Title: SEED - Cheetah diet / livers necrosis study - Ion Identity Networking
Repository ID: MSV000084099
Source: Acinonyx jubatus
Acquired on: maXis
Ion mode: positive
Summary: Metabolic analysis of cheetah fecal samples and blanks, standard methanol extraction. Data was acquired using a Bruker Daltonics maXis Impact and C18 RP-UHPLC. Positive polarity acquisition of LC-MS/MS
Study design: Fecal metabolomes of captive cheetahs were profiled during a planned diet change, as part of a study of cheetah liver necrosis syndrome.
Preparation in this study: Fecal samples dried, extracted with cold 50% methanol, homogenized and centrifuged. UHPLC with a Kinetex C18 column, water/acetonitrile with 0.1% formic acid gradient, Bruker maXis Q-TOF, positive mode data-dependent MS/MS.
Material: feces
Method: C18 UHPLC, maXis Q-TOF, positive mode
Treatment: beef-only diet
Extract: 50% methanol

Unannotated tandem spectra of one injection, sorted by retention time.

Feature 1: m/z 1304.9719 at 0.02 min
683.955=296
684.952=44
685.952=139
686.969=43
701.964=1000
702.965=128
703.960=493
704.970=54
711.955=268
712.971=40
713.957=84
1304.969=179

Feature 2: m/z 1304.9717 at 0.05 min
683.957=271
684.945=33
685.948=109
701.960=1000
702.900=31
702.967=134
703.958=473
704.966=73
711.955=194
713.959=90
1304.969=259

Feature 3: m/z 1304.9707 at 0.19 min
681.956=25
683.951=205
684.969=70
685.946=141
701.884=64
701.962=1000
702.962=189
703.962=604
704.962=65
711.957=258
712.959=40
713.955=103
1304.975=170

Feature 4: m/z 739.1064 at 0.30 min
100.075=129
101.060=165
118.086=1000
126.058=46
137.046=177
139.040=46
204.084=141
217.117=51
229.072=47
265.090=110
331.233=47
622.029=342
623.034=61
632.389=47

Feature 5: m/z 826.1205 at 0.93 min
146.060=21
188.070=415
189.070=46
205.099=133
206.099=26
622.030=1000
623.030=195
624.034=23

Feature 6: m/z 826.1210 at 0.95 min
118.066=40
146.061=40
188.071=292
205.099=87
215.140=39
316.181=63
622.031=1000
623.033=242

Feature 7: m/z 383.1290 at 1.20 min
126.056=39
144.082=34
173.133=40
221.013=360
222.013=34
223.028=1000
224.033=178
225.028=440
238.862=35
239.025=262
240.025=32
241.040=190
243.036=101

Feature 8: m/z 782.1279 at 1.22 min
144.082=1000
145.085=100
161.107=209
622.028=185

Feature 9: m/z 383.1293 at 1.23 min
86.098=46
132.081=44
159.093=117
174.021=49
203.117=45
221.014=402
222.018=99
223.029=1000
224.035=79
225.028=472
239.025=177
241.036=216
243.035=115

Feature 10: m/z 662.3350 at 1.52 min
215.139=158
316.180=54
394.174=55
412.179=76
430.193=111
431.189=76
540.006=54
622.030=1000
623.015=50

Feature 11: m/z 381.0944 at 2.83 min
98.976=312
137.059=55
140.987=92
145.029=284
158.998=441
170.997=90
172.038=67
177.009=162
177.055=1000
178.059=135
179.071=80
189.006=54
201.007=85
235.026=92
253.038=60
279.042=115
291.039=53
303.043=67

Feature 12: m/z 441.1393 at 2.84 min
72.082=45
85.030=65
86.096=41
110.074=53
120.082=32
126.022=35
131.120=32
137.060=607
143.119=44
145.029=195
169.134=62
177.054=1000
178.057=88
179.071=807
180.074=63
197.130=48
215.138=39
233.085=38

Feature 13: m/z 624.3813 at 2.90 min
393.971=28
397.208=25
455.988=22
475.994=26
477.990=42
540.006=137
558.018=42
622.029=1000

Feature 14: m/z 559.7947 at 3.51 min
120.082=725
157.097=166
167.081=111
175.120=321
177.103=1000
178.105=126
185.091=107
199.106=186
205.099=438
257.161=140
274.184=157
292.131=109
342.131=392
387.268=158
414.234=404
414.733=195
486.340=360
487.340=186

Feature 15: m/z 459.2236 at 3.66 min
86.098=51
124.076=87
157.062=43
170.097=26
173.129=22
180.103=1000
181.105=117
185.163=24
241.130=20
244.098=49
245.183=29
290.105=103
303.172=184
304.177=40

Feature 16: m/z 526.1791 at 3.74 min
342.987=26
351.163=29
356.970=46
369.175=62
384.017=23
387.185=101
388.191=26
405.196=96
406.200=36
423.206=55
467.149=26
485.152=534
486.157=147
487.147=59
503.163=1000
504.167=197
505.159=102
521.176=36

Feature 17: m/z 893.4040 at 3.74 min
253.196=67
271.061=65
271.206=210
272.211=24
283.208=28
295.207=55
301.215=22
313.218=156
329.187=28
331.228=1000
332.231=246
333.227=24
349.238=461
350.239=88
351.243=42
445.173=20
503.163=31
673.195=23

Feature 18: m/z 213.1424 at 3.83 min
84.962=91
95.008=218
100.022=74
111.038=633
113.018=270
127.033=192
128.037=50
129.049=1000
130.050=67
131.029=141
145.042=190
175.067=46
177.088=123
179.101=58
195.134=240
197.112=105
213.143=260

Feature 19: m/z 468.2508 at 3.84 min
110.074=20
120.083=43
126.022=54
156.077=26
163.149=23
225.140=31
248.094=70
271.149=32
285.160=232
286.164=36
343.167=182
344.174=1000
345.177=236
346.184=31
468.250=45

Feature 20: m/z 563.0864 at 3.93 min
126.022=117
149.025=115
153.020=271
167.035=122
195.032=178
257.041=103
313.156=175
418.099=106
437.133=117
506.232=220
516.182=104
524.243=115
534.202=112
554.249=216
555.251=90
560.267=1000
561.271=222
561.341=127

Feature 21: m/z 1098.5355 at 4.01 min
126.056=118
138.057=49
144.066=75
168.067=39
186.078=159
204.088=1000
205.091=72
355.264=62
366.139=71
373.274=59
391.281=22

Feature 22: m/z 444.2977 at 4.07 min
85.029=103
95.089=56
121.101=59
131.085=88
133.104=63
144.102=113
171.113=55
177.162=62
205.159=129
207.177=77
223.169=52
225.188=70
229.136=94
271.149=228
272.151=75
283.142=51
285.125=59
444.296=1000

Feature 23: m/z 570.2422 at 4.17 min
173.135=29
241.194=43
245.156=30
297.221=29
319.244=35
337.254=60
355.264=1000
356.269=196
357.272=46
373.274=174
374.276=61
393.208=39
411.227=64
429.232=44
509.196=50
552.232=74
553.241=43
570.242=885

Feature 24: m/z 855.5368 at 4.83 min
355.265=25
445.259=66
446.258=20
447.275=1000
448.279=274
449.282=35
465.256=21
483.276=33
855.537=317

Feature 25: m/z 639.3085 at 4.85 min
165.094=93
301.159=933
302.163=134
328.147=111
329.152=212
335.240=112
353.250=168
355.267=220
371.262=95
401.172=114
413.175=144
429.169=1000
430.175=171
431.186=778
432.188=182
516.239=571
517.240=122
639.305=384

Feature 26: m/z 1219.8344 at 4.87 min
245.156=25
271.172=61
335.241=155
336.245=39
353.252=850
354.255=215
355.259=35
371.262=440
372.266=113
389.273=1000
390.276=261
391.279=42
407.283=60
795.548=66
796.551=36
813.559=318
814.562=170
815.565=48

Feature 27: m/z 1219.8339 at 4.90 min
271.173=47
335.241=122
353.252=739
354.255=173
355.263=41
371.262=447
372.266=107
373.274=41
389.273=1000
390.276=243
391.280=43
407.284=916
408.287=232
409.290=35
795.546=27
813.561=140
814.560=80
815.567=27

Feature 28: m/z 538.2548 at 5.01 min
107.088=95
145.103=53
199.146=55
239.180=71
337.258=87
338.086=60
339.272=62
377.289=99
456.337=68
502.229=210
520.249=289
521.251=86
535.358=62
536.314=61
538.253=1000

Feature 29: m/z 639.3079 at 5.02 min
165.093=73
166.096=44
273.167=54
287.142=52
290.159=82
301.158=1000
302.158=241
371.165=208
413.170=117
428.137=49
429.172=57
431.185=763
432.190=162
433.193=71
456.213=39
521.278=54
539.260=52
541.249=42

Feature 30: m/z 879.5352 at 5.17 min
335.241=53
337.253=22
353.251=205
354.254=57
355.266=282
356.270=69
357.282=232
358.286=58
371.261=1000
372.265=271
373.276=762
374.280=180
375.287=23
389.271=66
391.286=26

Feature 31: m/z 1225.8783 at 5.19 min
337.256=24
355.267=715
356.270=203
357.273=27
373.278=1000
374.281=374
375.284=49
391.288=104
392.292=28
781.568=38
782.572=21
799.579=121
800.583=65
817.589=345
818.592=215
819.595=57

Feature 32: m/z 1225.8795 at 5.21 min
337.256=25
355.267=710
356.270=199
357.273=26
373.278=1000
374.281=360
375.283=47
391.288=98
392.292=27
781.567=37
799.578=113
800.582=60
817.589=339
818.592=196
819.595=52

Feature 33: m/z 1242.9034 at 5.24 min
355.267=454
356.269=117
373.277=1000
374.281=249
375.284=38
391.288=153
426.324=945
427.327=254
428.332=34
431.280=409
432.284=75
799.579=62
817.588=424
818.591=235
819.593=79
834.615=51
839.568=120
840.573=37

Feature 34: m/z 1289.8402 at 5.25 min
337.254=30
355.266=625
356.271=161
357.279=56
373.277=1000
374.280=254
375.291=23
391.287=68
431.280=42
799.572=48
800.580=27
817.587=169
818.592=103
819.600=28

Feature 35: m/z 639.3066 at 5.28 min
289.138=78
301.157=1000
302.161=140
303.136=135
328.144=97
329.149=186
367.132=71
371.164=155
401.175=127
413.172=174
429.170=659
430.169=252
431.184=659
432.191=118
481.091=69
516.238=604
637.292=160
639.310=290

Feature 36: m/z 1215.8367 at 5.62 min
821.524=81
822.537=53
823.544=1000
824.547=508
825.549=159
826.549=32

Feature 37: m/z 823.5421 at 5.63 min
357.279=78
411.207=42
413.239=170
414.245=43
429.242=64
431.251=231
432.251=70
432.276=98
447.248=70
449.262=184
467.272=147
737.935=44
805.532=283
806.532=207
807.543=64
821.534=170
823.543=1000

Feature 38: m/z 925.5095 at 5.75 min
127.040=129
141.019=155
145.050=299
163.061=83
177.164=59
189.165=55
201.165=77
203.180=85
205.161=54
217.196=116
365.323=62
405.352=237
406.355=78
423.364=1000
424.367=315
425.367=61
567.408=70
599.395=87

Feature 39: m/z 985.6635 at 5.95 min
215.145=46
227.143=29
269.191=34
357.278=40
363.311=23
381.317=270
382.320=70
399.327=1000
400.331=229
401.330=35
417.337=358
418.340=121
590.214=31
593.370=332
594.368=117
595.374=35
823.536=22

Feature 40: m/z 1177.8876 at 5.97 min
339.270=68
357.281=1000
358.284=299
359.287=39
375.291=208
376.294=56
393.301=26
767.584=35
785.594=175
786.598=95
787.602=26

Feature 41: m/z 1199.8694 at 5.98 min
357.280=20
415.284=1000
416.287=265
417.290=43
433.294=116
434.298=31
807.576=180
808.580=97
809.584=28

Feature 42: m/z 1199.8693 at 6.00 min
413.268=106
414.271=29
415.284=1000
416.287=270
417.290=40
433.294=124
434.298=31
807.576=170
808.579=89
809.583=25

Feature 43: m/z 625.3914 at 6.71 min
393.972=36
415.973=22
455.987=27
475.996=30
477.989=49
540.006=120
541.006=26
558.018=41
622.029=1000
623.032=266
625.391=49

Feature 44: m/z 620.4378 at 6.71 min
125.992=45
289.944=43
290.928=42
331.956=95
333.951=40
351.961=72
373.963=42
393.972=205
413.980=116
415.973=130
455.987=145
457.982=74
475.995=226
477.991=349
478.993=43
540.006=1000
541.011=146
558.017=299

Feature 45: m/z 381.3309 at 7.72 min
111.039=179
112.040=24
127.032=92
129.049=244
130.050=31
131.027=42
145.043=192
347.287=54
363.317=199
364.329=40
365.300=81
366.307=33
381.331=1000

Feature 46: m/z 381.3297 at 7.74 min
95.007=24
111.039=83
113.017=47
127.033=99
128.032=45
129.049=233
130.046=17
145.043=221
147.043=24
345.273=33
346.278=20
347.290=67
348.287=25
363.322=201
364.328=44
365.297=62
366.306=30
381.329=1000

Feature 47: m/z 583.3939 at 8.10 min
229.144=55
313.207=41
558.019=75
583.395=1000

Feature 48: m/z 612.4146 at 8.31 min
283.265=60
612.415=1000

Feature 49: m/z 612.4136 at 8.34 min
283.257=43
311.291=35
447.297=42
505.337=57
612.416=1000

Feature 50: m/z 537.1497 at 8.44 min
73.049=153
207.033=148
223.064=698
225.044=476
226.043=138
256.261=95
267.000=393
268.980=95
281.052=274
285.011=761
286.008=209
299.064=470
300.066=125
355.072=1000
356.073=504
357.070=176
363.175=88
371.102=207

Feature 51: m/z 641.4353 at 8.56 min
137.011=36
283.264=102
311.297=80
641.439=1000

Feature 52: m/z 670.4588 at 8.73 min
121.019=51
311.293=122
312.298=152
670.456=1000

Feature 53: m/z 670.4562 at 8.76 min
311.300=40
670.458=1000

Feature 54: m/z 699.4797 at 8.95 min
698.483=51
699.477=1000
699.979=790

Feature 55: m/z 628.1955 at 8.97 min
73.049=92
207.032=85
223.065=425
224.067=94
225.044=284
267.000=153
281.052=193
285.010=278
286.011=76
299.063=353
300.063=141
341.019=142
355.071=1000
356.072=352
357.070=226
359.030=250
371.102=178
429.087=74

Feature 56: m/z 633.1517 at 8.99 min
223.065=76
224.067=37
225.056=50
266.999=27
267.999=27
281.051=29
283.052=36
285.013=41
287.012=47
299.063=40
300.064=30
301.059=49
355.072=64
356.072=76
357.070=151
358.068=46
361.028=42
633.152=1000

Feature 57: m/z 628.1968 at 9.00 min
73.049=99
149.046=90
167.056=95
223.065=535
224.065=137
225.045=250
267.000=200
281.052=252
285.012=438
286.011=103
299.062=402
341.018=145
355.071=1000
356.073=354
357.068=230
359.029=226
371.103=250
429.090=124

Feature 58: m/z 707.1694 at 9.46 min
223.064=80
224.066=38
225.063=26
281.051=31
285.012=28
287.010=32
299.060=39
301.061=32
341.021=24
355.071=86
356.069=51
357.072=124
358.067=24
360.033=24
361.020=23
372.098=24
373.101=39
707.170=1000

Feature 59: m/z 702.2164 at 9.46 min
223.064=435
224.064=110
225.044=161
266.999=125
281.051=184
285.011=267
297.080=114
299.063=330
341.017=151
355.070=1000
356.072=374
357.067=268
359.028=292
371.101=283
372.104=147
429.091=239
430.091=151
431.082=120

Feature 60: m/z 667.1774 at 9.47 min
149.046=193
167.057=145
221.086=216
225.044=233
226.045=119
239.095=260
281.050=132
285.011=207
299.061=203
311.296=289
341.020=611
342.016=253
343.013=174
355.072=379
359.028=1000
360.031=344
361.027=144
429.092=296

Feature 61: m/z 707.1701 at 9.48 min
223.065=39
224.066=21
225.061=40
267.999=17
283.050=18
286.011=17
287.009=20
299.061=41
300.061=25
355.071=56
356.072=48
357.069=81
359.029=36
360.030=23
361.028=32
362.026=18
373.093=23
707.169=1000

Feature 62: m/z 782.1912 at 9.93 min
223.064=53
225.059=30
285.009=37
299.066=38
300.060=43
301.064=32
341.017=34
343.016=46
355.071=83
356.073=107
357.068=141
358.070=87
359.066=33
361.027=52
372.104=35
373.100=51
374.100=34
782.189=1000

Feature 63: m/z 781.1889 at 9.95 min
223.066=93
225.046=48
281.052=73
287.012=46
299.064=76
300.064=54
301.060=77
355.071=203
356.071=152
357.069=179
358.069=55
359.031=63
360.030=48
361.028=64
372.104=44
373.098=52
431.086=48
781.188=1000

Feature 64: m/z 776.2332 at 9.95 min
223.064=261
225.046=105
267.000=97
281.052=188
285.010=170
297.083=102
299.062=424
300.064=91
341.021=156
355.070=1000
356.072=405
357.070=231
359.029=302
360.031=115
371.101=310
372.103=141
429.089=220
430.090=95

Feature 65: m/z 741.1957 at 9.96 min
147.067=240
149.046=485
167.056=312
221.086=176
225.044=264
239.096=317
281.051=541
299.062=1000
300.062=294
301.060=151
341.017=347
344.979=205
355.071=208
359.029=566
360.031=223
361.029=149
415.038=262
416.040=151

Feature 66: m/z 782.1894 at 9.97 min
223.066=46
281.050=51
285.013=47
299.066=83
300.066=60
301.064=54
343.007=63
355.069=113
356.075=95
357.070=135
358.071=153
359.032=64
359.063=58
361.029=45
362.029=55
373.093=44
393.296=45
782.188=1000

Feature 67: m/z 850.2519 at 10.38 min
223.064=203
281.051=168
285.010=163
297.084=78
299.062=250
300.064=83
341.019=144
355.071=1000
356.072=338
357.069=171
359.029=250
360.031=81
371.102=362
372.103=132
373.098=90
429.088=246
430.089=97
445.121=110

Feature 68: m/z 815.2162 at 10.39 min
147.067=148
149.046=250
167.055=95
221.086=268
225.045=140
239.095=362
240.095=114
281.052=281
282.052=84
285.010=208
299.062=525
300.063=130
341.017=154
355.070=1000
356.071=264
357.071=166
359.029=171
415.037=166

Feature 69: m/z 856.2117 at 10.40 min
223.066=126
285.011=93
299.064=152
300.065=100
341.019=101
355.072=337
356.071=374
357.069=512
358.069=183
359.031=128
360.029=120
361.028=162
371.103=153
372.102=119
373.099=147
430.089=100
431.088=160
856.207=1000

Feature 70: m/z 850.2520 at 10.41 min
223.065=185
225.045=69
267.000=68
281.051=151
285.011=160
297.082=97
299.063=288
300.064=83
341.018=157
355.071=1000
356.071=300
357.068=183
359.029=225
360.028=86
371.101=329
372.102=96
429.091=200
445.122=85

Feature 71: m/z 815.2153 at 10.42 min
73.048=141
149.046=229
207.034=92
221.083=226
225.044=229
239.095=361
266.999=83
281.050=333
282.060=97
285.011=270
299.062=497
300.066=166
355.072=1000
356.072=283
357.068=199
359.030=184
415.039=123
429.087=87

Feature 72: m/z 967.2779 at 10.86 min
223.064=102
225.045=110
239.093=119
281.052=117
285.014=91
299.063=257
341.018=182
355.070=1000
356.070=257
357.066=128
359.028=293
360.030=89
371.100=321
372.103=137
429.089=447
430.089=152
431.085=99
445.119=93

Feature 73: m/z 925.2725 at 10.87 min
223.064=144
281.052=159
285.010=105
297.084=89
299.063=247
341.019=171
355.070=1000
356.071=328
357.069=183
359.030=297
360.029=92
371.102=391
372.102=148
373.098=94
429.089=323
430.091=121
431.085=79
445.120=113

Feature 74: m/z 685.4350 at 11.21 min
683.552=18
685.437=1000
